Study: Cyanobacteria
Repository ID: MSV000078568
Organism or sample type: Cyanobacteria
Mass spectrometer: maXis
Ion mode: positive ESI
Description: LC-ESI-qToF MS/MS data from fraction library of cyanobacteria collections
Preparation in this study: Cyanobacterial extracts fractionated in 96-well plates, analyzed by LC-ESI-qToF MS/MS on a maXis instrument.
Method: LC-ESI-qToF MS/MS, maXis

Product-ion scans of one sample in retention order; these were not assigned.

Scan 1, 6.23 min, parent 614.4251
(144.103, 29.7)
(165.166, 18.1)
(183.174, 12.9)
(275.233, 14.4)
(436.343, 100.0)
(437.349, 17.6)
(438.351, 11.4)
(454.347, 15.4)
(597.411, 13.4)
(612.346, 10.1)

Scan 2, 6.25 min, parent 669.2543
(533.220, 4.6)
(539.233, 5.7)
(553.243, 14.7)
(554.248, 7.6)
(555.248, 4.0)
(567.223, 12.6)
(568.228, 9.5)
(582.248, 23.9)
(583.253, 6.8)
(669.255, 100.0)

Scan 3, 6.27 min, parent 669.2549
(533.217, 2.4)
(539.227, 2.1)
(553.245, 7.7)
(554.250, 6.3)
(565.242, 3.1)
(567.224, 8.1)
(568.227, 5.3)
(582.247, 15.0)
(583.249, 8.5)
(669.258, 100.0)

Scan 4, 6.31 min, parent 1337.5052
(341.205, 6.8)
(582.260, 7.4)
(583.249, 6.6)
(669.254, 100.0)
(669.926, 4.7)
(670.258, 40.1)
(671.258, 20.8)
(711.579, 4.3)
(1196.074, 4.3)
(1337.494, 4.9)

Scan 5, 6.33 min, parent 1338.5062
(582.245, 7.6)
(583.250, 9.2)
(667.132, 5.3)
(669.254, 100.0)
(669.329, 5.3)
(670.256, 39.2)
(671.264, 16.1)
(729.167, 5.2)
(985.504, 5.2)
(1244.967, 6.0)

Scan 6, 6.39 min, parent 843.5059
(168.108, 7.6)
(213.161, 8.2)
(227.076, 8.7)
(317.157, 7.2)
(391.345, 7.9)
(676.890, 7.8)
(764.902, 8.1)
(806.370, 7.6)
(841.493, 14.8)
(843.509, 100.0)

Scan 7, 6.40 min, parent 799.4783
(160.995, 6.3)
(165.094, 5.3)
(482.197, 5.8)
(482.267, 5.9)
(550.289, 5.3)
(561.277, 5.9)
(575.187, 5.9)
(613.859, 5.3)
(633.416, 5.4)
(799.482, 100.0)

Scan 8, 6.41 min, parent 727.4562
(226.944, 10.3)
(227.199, 9.9)
(229.074, 9.7)
(443.334, 9.9)
(612.350, 31.7)
(613.368, 12.1)
(643.166, 12.5)
(645.950, 11.5)
(725.452, 17.4)
(727.465, 100.0)

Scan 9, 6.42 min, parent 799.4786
(149.032, 3.7)
(171.114, 3.7)
(242.105, 3.7)
(279.227, 3.7)
(359.198, 3.7)
(373.197, 3.4)
(477.245, 3.5)
(500.986, 3.7)
(795.541, 6.2)
(799.481, 100.0)

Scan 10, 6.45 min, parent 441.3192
(133.082, 81.1)
(165.089, 100.0)
(226.950, 44.0)
(265.177, 44.8)
(275.095, 44.0)
(291.238, 79.3)
(293.680, 60.4)
(315.183, 81.9)
(371.206, 47.4)
(441.314, 81.9)

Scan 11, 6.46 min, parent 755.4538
(199.118, 2.3)
(339.215, 3.6)
(353.205, 2.6)
(363.161, 2.2)
(375.264, 2.3)
(385.175, 2.3)
(687.310, 3.2)
(751.517, 2.5)
(752.512, 3.1)
(755.455, 100.0)

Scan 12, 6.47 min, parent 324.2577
(166.160, 33.6)
(178.208, 31.6)
(191.189, 32.9)
(193.065, 31.0)
(195.127, 30.4)
(199.199, 32.9)
(213.186, 31.0)
(227.204, 32.9)
(247.241, 55.1)
(324.261, 100.0)

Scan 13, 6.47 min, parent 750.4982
(165.091, 12.8)
(219.125, 21.5)
(233.187, 38.4)
(337.235, 16.1)
(351.145, 13.6)
(453.342, 15.5)
(565.272, 14.4)
(690.998, 13.4)
(692.139, 15.0)
(750.496, 100.0)

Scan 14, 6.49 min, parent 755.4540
(213.076, 1.6)
(224.056, 1.8)
(253.140, 1.5)
(525.090, 1.5)
(589.720, 1.7)
(664.553, 1.6)
(670.915, 1.8)
(716.802, 1.7)
(751.510, 3.2)
(755.455, 100.0)

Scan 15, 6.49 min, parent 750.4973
(135.085, 15.4)
(146.077, 17.5)
(233.187, 16.9)
(277.223, 28.9)
(345.231, 16.0)
(392.140, 16.6)
(520.154, 18.2)
(628.690, 14.5)
(657.839, 15.4)
(750.498, 100.0)

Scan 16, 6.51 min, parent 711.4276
(323.189, 2.5)
(385.173, 3.9)
(606.033, 2.7)
(629.225, 2.4)
(675.388, 2.5)
(690.465, 2.6)
(707.473, 3.0)
(708.483, 3.6)
(709.397, 4.5)
(711.430, 100.0)

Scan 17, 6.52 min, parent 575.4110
(147.082, 10.1)
(209.149, 9.3)
(226.955, 9.7)
(269.149, 10.3)
(283.172, 9.3)
(385.170, 9.7)
(415.182, 10.7)
(471.198, 12.3)
(573.395, 22.3)
(575.413, 100.0)

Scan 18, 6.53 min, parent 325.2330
(127.085, 4.7)
(214.922, 8.0)
(241.155, 5.7)
(278.246, 6.8)
(285.277, 10.2)
(286.306, 5.5)
(295.169, 5.6)
(323.100, 4.9)
(323.258, 17.4)
(325.236, 100.0)

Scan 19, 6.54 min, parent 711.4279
(136.079, 0.9)
(149.095, 1.5)
(271.161, 1.3)
(474.907, 1.1)
(667.106, 0.9)
(692.029, 0.9)
(707.478, 3.2)
(708.475, 1.7)
(709.469, 1.7)
(711.428, 100.0)

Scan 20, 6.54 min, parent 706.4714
(131.068, 6.5)
(145.078, 6.4)
(166.090, 8.9)
(233.191, 13.0)
(277.214, 12.3)
(319.070, 6.9)
(321.246, 8.3)
(337.144, 6.3)
(573.273, 6.5)
(706.472, 100.0)

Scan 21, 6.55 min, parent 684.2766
(385.178, 22.8)
(533.223, 39.4)
(535.207, 33.5)
(539.227, 29.9)
(566.244, 25.6)
(567.220, 28.3)
(582.246, 61.4)
(583.241, 42.1)
(584.251, 34.2)
(684.273, 100.0)

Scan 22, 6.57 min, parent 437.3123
(133.103, 10.5)
(135.041, 8.2)
(149.007, 8.5)
(239.156, 7.7)
(333.140, 8.8)
(359.246, 8.3)
(363.256, 8.2)
(421.352, 8.0)
(434.274, 8.8)
(437.314, 100.0)

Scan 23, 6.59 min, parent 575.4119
(136.075, 5.1)
(173.099, 4.7)
(256.971, 4.7)
(285.111, 4.8)
(326.688, 4.8)
(351.913, 5.2)
(439.213, 5.9)
(457.096, 4.7)
(556.431, 4.7)
(575.414, 100.0)

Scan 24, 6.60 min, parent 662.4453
(91.057, 6.8)
(149.097, 6.4)
(155.070, 9.7)
(233.189, 19.9)
(277.211, 7.3)
(353.225, 5.9)
(396.298, 6.7)
(417.215, 6.2)
(645.412, 16.3)
(662.448, 100.0)

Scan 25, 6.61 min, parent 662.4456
(233.190, 5.8)
(234.194, 4.9)
(277.218, 7.2)
(317.156, 5.4)
(371.230, 4.6)
(531.211, 4.3)
(547.276, 5.1)
(645.418, 4.5)
(656.528, 4.4)
(662.446, 100.0)

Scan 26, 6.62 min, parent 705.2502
(216.137, 9.5)
(518.209, 9.6)
(542.236, 14.7)
(566.255, 11.2)
(575.230, 15.1)
(587.224, 26.3)
(588.233, 29.1)
(594.330, 9.1)
(605.234, 9.9)
(705.250, 100.0)

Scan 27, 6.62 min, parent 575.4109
(190.124, 6.3)
(210.117, 6.1)
(228.138, 7.3)
(270.313, 9.0)
(338.889, 7.2)
(350.190, 8.2)
(451.137, 6.9)
(573.351, 6.5)
(573.874, 6.0)
(575.410, 100.0)

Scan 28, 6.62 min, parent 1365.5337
(582.244, 6.9)
(583.252, 2.5)
(683.271, 100.0)
(684.273, 42.1)
(685.274, 18.1)
(686.267, 3.1)
(1365.537, 2.9)

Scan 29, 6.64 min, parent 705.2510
(533.217, 23.7)
(560.233, 13.5)
(561.239, 12.2)
(565.245, 21.3)
(566.234, 11.8)
(575.228, 11.8)
(583.244, 12.7)
(587.226, 46.3)
(588.232, 26.8)
(705.253, 100.0)

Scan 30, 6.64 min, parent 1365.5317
(582.244, 11.2)
(583.238, 2.6)
(683.270, 100.0)
(684.273, 43.8)
(685.272, 10.1)
(1365.526, 4.3)

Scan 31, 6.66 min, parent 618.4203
(121.065, 7.8)
(137.131, 7.5)
(233.189, 17.3)
(278.218, 11.8)
(345.868, 9.3)
(421.418, 8.4)
(471.712, 8.3)
(548.795, 7.8)
(601.395, 10.9)
(618.420, 100.0)

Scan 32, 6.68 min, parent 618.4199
(165.089, 7.9)
(233.187, 6.2)
(263.152, 3.6)
(277.216, 3.5)
(327.267, 3.6)
(489.272, 7.6)
(601.388, 7.0)
(615.494, 3.5)
(616.477, 3.5)
(618.421, 100.0)

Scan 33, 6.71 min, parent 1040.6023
(189.084, 7.0)
(226.955, 7.8)
(252.160, 7.2)
(369.308, 8.6)
(609.330, 8.3)
(619.492, 6.9)
(698.979, 7.0)
(770.708, 7.8)
(995.263, 7.2)
(1040.606, 100.0)

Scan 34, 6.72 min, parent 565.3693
(173.030, 14.4)
(217.092, 10.6)
(293.185, 10.8)
(294.950, 12.2)
(413.185, 11.7)
(414.870, 11.0)
(418.241, 11.0)
(499.956, 13.1)
(525.584, 11.3)
(565.369, 100.0)

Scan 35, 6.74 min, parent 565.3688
(226.952, 7.7)
(239.113, 8.3)
(362.937, 8.2)
(421.229, 10.1)
(432.803, 7.6)
(478.362, 8.0)
(494.268, 16.2)
(522.215, 7.6)
(544.411, 9.1)
(565.370, 100.0)

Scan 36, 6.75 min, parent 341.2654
(106.087, 17.1)
(141.074, 5.8)
(207.105, 5.0)
(240.231, 5.2)
(267.115, 6.0)
(271.161, 7.2)
(283.266, 13.7)
(310.103, 4.8)
(339.252, 5.0)
(341.265, 100.0)

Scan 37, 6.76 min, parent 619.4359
(176.112, 10.3)
(178.114, 6.9)
(192.076, 8.7)
(228.845, 7.6)
(265.968, 7.7)
(367.291, 7.9)
(443.723, 7.7)
(496.770, 8.2)
(617.430, 7.2)
(619.435, 100.0)

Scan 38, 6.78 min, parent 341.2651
(106.087, 4.2)
(133.069, 3.1)
(219.029, 3.9)
(223.121, 3.2)
(227.177, 3.6)
(281.213, 3.7)
(315.248, 3.0)
(339.232, 2.8)
(339.256, 3.9)
(341.265, 100.0)

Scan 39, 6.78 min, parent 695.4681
(366.296, 13.5)
(477.346, 8.8)
(483.287, 11.2)
(539.351, 19.4)
(599.413, 9.4)
(621.434, 7.8)
(636.445, 7.6)
(641.447, 8.8)
(677.449, 10.7)
(695.468, 100.0)

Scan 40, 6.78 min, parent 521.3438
(127.039, 8.0)
(171.059, 8.3)
(215.143, 9.6)
(258.072, 9.8)
(343.226, 9.8)
(397.173, 11.8)
(399.182, 8.0)
(475.063, 9.6)
(519.836, 8.3)
(521.343, 100.0)

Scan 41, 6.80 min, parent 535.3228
(183.065, 1.3)
(271.174, 1.3)
(301.173, 1.1)
(423.200, 2.0)
(434.826, 1.3)
(468.984, 1.2)
(531.373, 1.5)
(532.389, 13.1)
(533.391, 6.0)
(535.325, 100.0)

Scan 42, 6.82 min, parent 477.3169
(129.985, 8.0)
(160.080, 9.5)
(160.196, 9.5)
(259.081, 9.0)
(270.968, 8.7)
(273.072, 8.7)
(279.080, 9.1)
(337.159, 10.4)
(441.780, 8.5)
(477.319, 100.0)

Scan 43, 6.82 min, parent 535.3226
(285.126, 1.0)
(302.130, 1.2)
(397.261, 0.9)
(435.252, 0.8)
(475.302, 0.9)
(531.389, 2.2)
(532.388, 13.7)
(533.241, 1.2)
(533.390, 3.3)
(535.325, 100.0)

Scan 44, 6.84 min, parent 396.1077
(132.995, 26.8)
(172.117, 50.3)
(195.122, 38.3)
(209.054, 27.9)
(218.106, 100.0)
(280.255, 29.5)
(311.153, 30.6)
(377.331, 62.3)
(393.202, 35.5)
(396.109, 72.1)

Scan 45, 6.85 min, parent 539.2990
(434.247, 11.2)
(435.251, 18.4)
(436.250, 11.0)
(451.254, 13.4)
(507.277, 21.2)
(508.279, 18.0)
(535.323, 11.2)
(536.327, 66.0)
(537.336, 27.1)
(539.303, 100.0)

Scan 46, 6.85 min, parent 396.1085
(155.088, 26.0)
(172.117, 43.5)
(218.102, 100.0)
(293.178, 25.5)
(319.219, 23.5)
(323.082, 22.5)
(362.186, 30.5)
(377.332, 48.5)
(378.333, 23.5)
(393.207, 32.0)

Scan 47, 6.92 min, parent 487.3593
(321.182, 0.8)
(437.328, 0.6)
(485.281, 0.6)
(485.792, 0.9)
(487.361, 100.0)

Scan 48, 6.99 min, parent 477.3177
(153.040, 9.9)
(171.070, 8.9)
(321.260, 9.9)
(379.184, 8.0)
(391.100, 8.5)
(394.275, 8.7)
(466.285, 9.0)
(475.280, 80.2)
(475.785, 8.7)
(477.317, 100.0)

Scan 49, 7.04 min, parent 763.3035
(134.025, 12.3)
(367.136, 12.8)
(385.143, 25.1)
(453.177, 11.5)
(539.211, 14.4)
(550.227, 11.3)
(582.233, 11.5)
(711.286, 18.9)
(760.811, 15.4)
(763.306, 100.0)

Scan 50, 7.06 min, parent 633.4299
(226.951, 14.0)
(233.073, 7.5)
(240.127, 9.2)
(246.135, 6.8)
(266.163, 6.9)
(271.089, 7.4)
(287.002, 7.5)
(301.217, 7.3)
(447.096, 7.9)
(633.433, 100.0)

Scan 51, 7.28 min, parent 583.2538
(494.270, 5.6)
(495.249, 5.1)
(539.223, 11.2)
(540.232, 8.8)
(553.280, 10.9)
(568.225, 16.2)
(569.238, 5.8)
(580.342, 5.3)
(581.310, 75.4)
(583.255, 100.0)

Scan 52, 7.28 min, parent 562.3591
(126.054, 17.1)
(133.091, 10.8)
(134.062, 10.6)
(223.140, 11.6)
(255.112, 54.1)
(256.117, 15.8)
(284.147, 11.0)
(291.154, 13.5)
(559.283, 10.8)
(562.359, 100.0)

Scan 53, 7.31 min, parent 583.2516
(533.250, 10.5)
(539.225, 14.2)
(540.232, 11.7)
(554.271, 10.0)
(568.224, 14.4)
(580.381, 19.0)
(580.388, 12.0)
(581.313, 40.9)
(581.423, 11.1)
(583.254, 100.0)

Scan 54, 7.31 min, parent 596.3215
(126.053, 12.2)
(221.108, 7.4)
(233.016, 8.0)
(255.111, 62.3)
(256.113, 11.2)
(341.191, 8.7)
(525.310, 7.9)
(573.279, 7.4)
(593.370, 7.4)
(596.319, 100.0)

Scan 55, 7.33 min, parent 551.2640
(449.200, 11.7)
(450.238, 7.7)
(461.235, 13.7)
(462.253, 7.3)
(463.211, 24.4)
(464.214, 10.7)
(508.295, 7.4)
(523.271, 9.0)
(549.355, 7.5)
(551.266, 100.0)

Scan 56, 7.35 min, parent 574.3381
(104.071, 13.0)
(133.100, 20.1)
(233.128, 33.5)
(318.177, 20.4)
(319.185, 19.0)
(336.193, 28.3)
(342.219, 100.0)
(343.223, 22.6)
(344.216, 41.9)
(574.337, 21.9)

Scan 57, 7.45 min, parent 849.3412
(107.970, 8.1)
(453.179, 10.2)
(481.279, 10.2)
(539.209, 20.1)
(711.280, 13.8)
(712.293, 11.7)
(720.288, 13.2)
(755.311, 14.0)
(797.322, 11.8)
(849.342, 100.0)

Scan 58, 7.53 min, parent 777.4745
(109.099, 10.8)
(275.188, 11.3)
(303.196, 12.2)
(325.242, 12.9)
(366.201, 10.8)
(374.298, 21.2)
(417.082, 10.6)
(509.269, 47.4)
(707.794, 10.8)
(777.472, 100.0)

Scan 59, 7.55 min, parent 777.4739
(137.058, 9.0)
(171.109, 9.4)
(344.215, 8.0)
(374.298, 16.1)
(381.290, 7.7)
(491.328, 8.5)
(509.269, 38.1)
(510.270, 15.2)
(511.341, 8.0)
(777.473, 100.0)

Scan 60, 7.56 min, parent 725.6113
(196.060, 7.1)
(205.079, 7.2)
(219.203, 7.9)
(267.159, 8.5)
(374.301, 100.0)
(375.311, 10.6)
(505.927, 7.2)
(614.335, 7.1)
(639.278, 7.1)
(657.150, 9.3)
